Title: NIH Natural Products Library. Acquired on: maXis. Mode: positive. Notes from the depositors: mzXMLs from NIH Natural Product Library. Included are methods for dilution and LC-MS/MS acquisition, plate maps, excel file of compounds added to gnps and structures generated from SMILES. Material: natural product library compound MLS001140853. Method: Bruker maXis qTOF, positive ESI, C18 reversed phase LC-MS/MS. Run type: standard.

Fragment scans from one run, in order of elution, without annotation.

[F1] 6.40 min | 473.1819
Product m/z	INTENSITY
194.8765	49
256.1591	40
259.1046	47
279.9478	42
305.1654	100
307.0796	45
318.0401	46
412.2551	40
426.2122	42
443.6950	47

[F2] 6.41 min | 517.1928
Product m/z	INTENSITY
277.1570	56
295.0172	56
307.8225	58
315.1852	64
327.3568	74
335.2178	55
338.1943	68
372.1918	100
440.2090	53
485.3497	71

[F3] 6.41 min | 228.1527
Product m/z	INTENSITY
98.9591	76
100.0704	75
108.9983	64
158.1517	98
162.8009	15
182.0847	95
184.0991	96
186.0540	67
198.1042	100

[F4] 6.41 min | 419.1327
Product m/z	INTENSITY
143.0210	100
145.1017	98
164.9258	98
194.9957	76
250.2145	93
259.2420	67
279.3449	83
313.1990	67
339.2053	100
379.8450	83

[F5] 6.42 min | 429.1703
Product m/z	INTENSITY
261.1328	41
309.2914	22
311.2887	100
312.2925	27
312.3507	23
323.1464	23
331.7033	22
349.1004	23
361.9685	23
408.3238	33

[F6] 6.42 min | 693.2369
Product m/z	INTENSITY
125.0554	35
132.9897	38
162.9025	35
216.9249	44
310.1491	34
371.1617	100
391.1894	38
411.1601	42
435.1581	38
499.2912	41

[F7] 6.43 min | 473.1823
Product m/z	INTENSITY
116.0533	81
120.9584	74
143.9937	91
149.0407	79
257.1725	100
272.8528	85
345.0621	91
377.3236	72
379.8485	72
451.8814	85

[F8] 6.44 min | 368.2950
Product m/z	INTENSITY
107.9638	60
120.0778	56
144.1687	61
156.1706	100
199.0323	57
213.0580	53
254.2803	58
256.2932	83
285.9465	55
340.1954	61

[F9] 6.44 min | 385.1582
Product m/z	INTENSITY
130.1269	96
162.1336	82
203.1331	78
225.0371	61
267.1167	100
298.2048	37
334.2853	33

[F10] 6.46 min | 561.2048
Product m/z	INTENSITY
99.0467	5
119.9035	5
181.0453	8
235.0834	7
286.8494	4
293.1720	100
294.1741	22
295.1884	6
521.0573	4
559.3699	7

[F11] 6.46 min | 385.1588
Product m/z	INTENSITY
133.0631	100
176.1526	77
191.0663	47
193.0855	49
224.2855	82
230.0148	74
276.2432	63
341.0258	79
358.1502	61
369.6732	60

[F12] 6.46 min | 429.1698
Product m/z	INTENSITY
108.0818	33
112.9589	45
121.0986	33
157.0798	83
160.8337	31
204.9699	44
262.1342	36
286.8898	33
311.2906	100
311.3279	39
